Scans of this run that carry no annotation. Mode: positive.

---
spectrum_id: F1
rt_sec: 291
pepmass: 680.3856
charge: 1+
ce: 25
peakList:
- [146.8259, 8]
- [335.1784, 8]
- [433.1534, 12]
- [509.1861, 18]
- [547.6878, 8]
- [565.2529, 10]
- [621.3115, 100]

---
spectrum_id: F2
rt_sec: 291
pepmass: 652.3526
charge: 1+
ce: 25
peakList:
- [82.0519, 2]
- [129.1403, 1]
- [164.0839, 1]
- [215.1431, 3]
- [223.0514, 5]
- [241.0620, 2]
- [241.1949, 2]
- [244.9985, 2]
- [253.8481, 2]
- [268.1631, 1]
- [271.2058, 5]
- [279.1166, 8]
- [335.1779, 8]
- [397.0565, 2]
- [433.1528, 4]
- [453.1237, 9]
- [509.1858, 28]
- [565.2499, 14]
- [621.3107, 100]

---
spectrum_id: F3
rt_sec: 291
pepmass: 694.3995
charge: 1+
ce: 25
peakList:
- [129.8960, 22]
- [152.8718, 22]
- [580.7375, 100]
- [621.3100, 27]
- [686.2084, 25]

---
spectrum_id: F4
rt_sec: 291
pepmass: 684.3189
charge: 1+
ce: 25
peakList:
- [96.8843, 3]
- [98.8558, 3]
- [103.9709, 3]
- [131.1021, 3]
- [230.1909, 5]
- [359.0290, 5]
- [400.9015, 3]
- [643.2924, 100]
- [684.3146, 5]

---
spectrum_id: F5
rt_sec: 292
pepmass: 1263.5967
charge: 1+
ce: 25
peakList:
- [164.0736, 1]
- [194.0214, 1]
- [573.0476, 1]
- [643.2928, 100]
- [643.3810, 1]
- [684.3169, 4]
- [704.4114, 1]
- [1040.9957, 1]
- [1131.2861, 1]

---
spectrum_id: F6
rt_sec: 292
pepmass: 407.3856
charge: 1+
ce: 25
peakList:
- [106.8975, 1]
- [120.0432, 1]
- [361.3296, 3]
- [407.3858, 100]

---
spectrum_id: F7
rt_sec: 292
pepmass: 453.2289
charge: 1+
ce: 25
peakList:
- [102.1282, 100]
- [129.8908, 3]
- [223.0530, 7]
- [301.7321, 3]
- [316.8699, 4]
- [331.1994, 3]

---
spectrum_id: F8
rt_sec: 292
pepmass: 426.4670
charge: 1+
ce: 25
peakList:
- [114.8858, 3]
- [246.9320, 3]
- [309.9596, 3]
- [426.4673, 100]

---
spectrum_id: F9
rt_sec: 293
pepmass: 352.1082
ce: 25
peakList:
- [102.1282, 100]
- [180.7796, 7]
- [190.8374, 7]
- [194.1623, 7]
- [310.0897, 7]

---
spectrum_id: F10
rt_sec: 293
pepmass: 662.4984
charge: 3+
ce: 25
peakList:
- [87.0447, 31]
- [97.4786, 31]
- [97.4852, 31]
- [99.0812, 17]
- [101.0968, 19]
- [108.0864, 43]
- [115.0760, 63]
- [117.0913, 100]
- [157.1228, 32]
- [175.1332, 78]
- [195.4569, 17]
- [233.1754, 38]
- [291.2168, 21]
- [389.8448, 17]
- [533.8071, 18]
- [553.1002, 17]
- [755.1141, 16]
- [1026.0685, 19]
- [1108.5476, 18]
- [1181.8953, 17]
- [1182.9827, 24]
- [1585.3571, 20]

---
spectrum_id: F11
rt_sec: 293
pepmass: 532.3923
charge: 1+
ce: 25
peakList:
- [194.1152, 27]
- [249.9272, 24]
- [361.1941, 100]
- [417.2556, 79]
- [453.3200, 22]
- [473.3167, 89]

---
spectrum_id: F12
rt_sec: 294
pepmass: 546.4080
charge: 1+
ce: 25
peakList:
- [90.2136, 29]
- [94.6325, 32]
- [97.4823, 100]
- [126.0388, 32]
- [152.1720, 29]
- [158.6869, 34]
- [166.7205, 30]
- [367.5634, 33]

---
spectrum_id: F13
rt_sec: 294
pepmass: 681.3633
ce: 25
peakList:
- [88.9535, 56]
- [116.1374, 66]
- [123.0636, 59]
- [144.9747, 63]
- [145.9297, 55]
- [218.9981, 67]
- [266.1663, 58]
- [622.3146, 100]

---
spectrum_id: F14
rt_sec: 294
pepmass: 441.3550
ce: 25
peakList:
- [108.1359, 15]
- [128.8942, 16]
- [130.8462, 15]
- [352.1624, 15]
- [365.7022, 17]
- [373.9634, 18]
- [441.3597, 100]

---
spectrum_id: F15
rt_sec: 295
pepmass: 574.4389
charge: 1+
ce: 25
peakList:
- [102.1283, 100]

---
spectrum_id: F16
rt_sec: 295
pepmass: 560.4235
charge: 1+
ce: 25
peakList:
- [88.1127, 100]
- [97.4791, 2]
- [97.4844, 3]
- [193.0958, 2]
- [266.3574, 1]
- [268.9804, 2]
- [270.6240, 1]

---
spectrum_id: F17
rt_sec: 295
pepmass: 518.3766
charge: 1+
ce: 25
peakList:
- [102.9887, 6]
- [156.0302, 5]
- [174.9833, 6]
- [252.2984, 6]
- [262.7282, 5]
- [277.0934, 6]
- [326.2581, 6]
- [361.1927, 100]
- [401.3926, 6]
- [417.2562, 83]
- [473.3177, 76]

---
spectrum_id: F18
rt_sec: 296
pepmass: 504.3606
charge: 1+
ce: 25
peakList:
- [76.8862, 16]
- [171.9077, 17]
- [215.0467, 17]
- [268.8754, 17]
- [361.1935, 87]
- [417.2557, 100]
- [473.3176, 79]

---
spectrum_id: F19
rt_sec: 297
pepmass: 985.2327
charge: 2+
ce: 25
peakList:
- [87.0446, 23]
- [97.4830, 21]
- [99.0811, 32]
- [101.0966, 19]
- [108.0868, 10]
- [115.0758, 54]
- [117.0915, 100]
- [157.1225, 19]
- [175.1341, 53]
- [202.5616, 11]
- [218.3813, 10]
- [233.1749, 35]
- [233.3529, 10]
- [248.7807, 12]
- [258.1650, 10]
- [560.5876, 11]
- [564.1744, 13]
- [751.9910, 13]

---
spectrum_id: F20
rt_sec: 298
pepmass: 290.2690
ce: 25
peakList:
- [170.8032, 5]
- [242.2488, 11]
- [290.2684, 100]

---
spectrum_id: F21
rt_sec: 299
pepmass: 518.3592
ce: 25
peakList:
- [159.0262, 5]
- [305.1293, 8]
- [361.1922, 100]
- [417.2555, 96]
- [439.0022, 7]
- [473.3193, 70]

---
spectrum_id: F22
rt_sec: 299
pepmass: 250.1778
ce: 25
peakList:
- [164.9305, 10]
- [241.9873, 10]
- [250.1780, 100]

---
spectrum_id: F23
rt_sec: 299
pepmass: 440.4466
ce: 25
peakList:
- [88.1128, 54]
- [102.1283, 79]
- [103.1320, 44]
- [105.1157, 38]
- [184.2070, 44]
- [212.2376, 91]
- [240.2688, 44]
- [278.9263, 32]
- [396.7937, 35]
- [440.4442, 100]

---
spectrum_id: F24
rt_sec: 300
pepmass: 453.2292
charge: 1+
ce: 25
peakList:
- [102.1283, 100]
- [146.8265, 2]
- [356.7019, 2]

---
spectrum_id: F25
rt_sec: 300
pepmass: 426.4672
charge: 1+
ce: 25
peakList:
- [87.4652, 5]
- [97.4821, 24]
- [104.1603, 5]
- [108.1390, 5]
- [148.2435, 6]
- [230.7423, 5]
- [426.4674, 100]

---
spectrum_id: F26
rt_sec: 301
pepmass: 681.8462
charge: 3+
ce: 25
peakList:
- [87.0446, 34]
- [97.4836, 47]
- [108.0861, 63]
- [115.0759, 41]
- [117.0914, 100]
- [137.1072, 35]
- [151.8220, 29]
- [175.1331, 77]
- [188.6526, 29]
- [233.1754, 64]
- [273.2483, 26]
- [365.3687, 30]
- [383.1518, 27]
- [423.6364, 32]
- [459.7330, 32]
- [476.6362, 28]
- [688.1226, 32]
- [769.1410, 34]
- [1085.5991, 36]
- [1499.4790, 37]

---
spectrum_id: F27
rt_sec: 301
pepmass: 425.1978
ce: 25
peakList:
- [75.9876, 43]
- [88.1128, 100]
- [90.9775, 48]
- [102.1284, 59]
- [220.9356, 83]
- [365.7166, 38]
- [372.7361, 39]
- [398.2126, 41]

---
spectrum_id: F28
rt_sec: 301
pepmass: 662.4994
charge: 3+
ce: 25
peakList:
- [87.0446, 39]
- [91.6386, 10]
- [97.4837, 34]
- [99.0806, 18]
- [101.0968, 15]
- [108.0864, 18]
- [115.0756, 33]
- [117.0912, 100]
- [157.1226, 14]
- [159.1373, 11]
- [175.1329, 67]
- [233.1749, 33]
- [291.2168, 16]
- [500.8202, 11]
- [551.3270, 24]
- [849.7674, 11]
- [1544.3086, 13]

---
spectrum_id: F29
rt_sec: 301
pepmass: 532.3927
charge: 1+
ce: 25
peakList:
- [101.1059, 33]
- [237.9744, 32]
- [254.9387, 33]
- [266.1295, 29]
- [350.0027, 36]
- [361.1928, 100]
- [417.2591, 73]
- [473.3193, 61]

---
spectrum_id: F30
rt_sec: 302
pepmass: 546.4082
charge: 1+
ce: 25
peakList:
- [75.5376, 34]
- [77.8135, 35]
- [84.4364, 34]
- [97.4810, 100]
- [98.4254, 31]
- [106.2836, 35]
- [109.1862, 32]
- [268.1904, 35]
- [384.3380, 41]
- [433.4388, 31]

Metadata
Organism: Homo sapiens
Mass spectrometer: Thermo Q Exactive Orbitrap
Extract: methanol-chloroform lipid extraction
Strain: RCC4
Material: renal cancer cells
Medium: DMEM with 10% fetal bovine serum
Method: positive ion mode
Genotype: STBD1 knockdown (shSTBD1)
Dataset: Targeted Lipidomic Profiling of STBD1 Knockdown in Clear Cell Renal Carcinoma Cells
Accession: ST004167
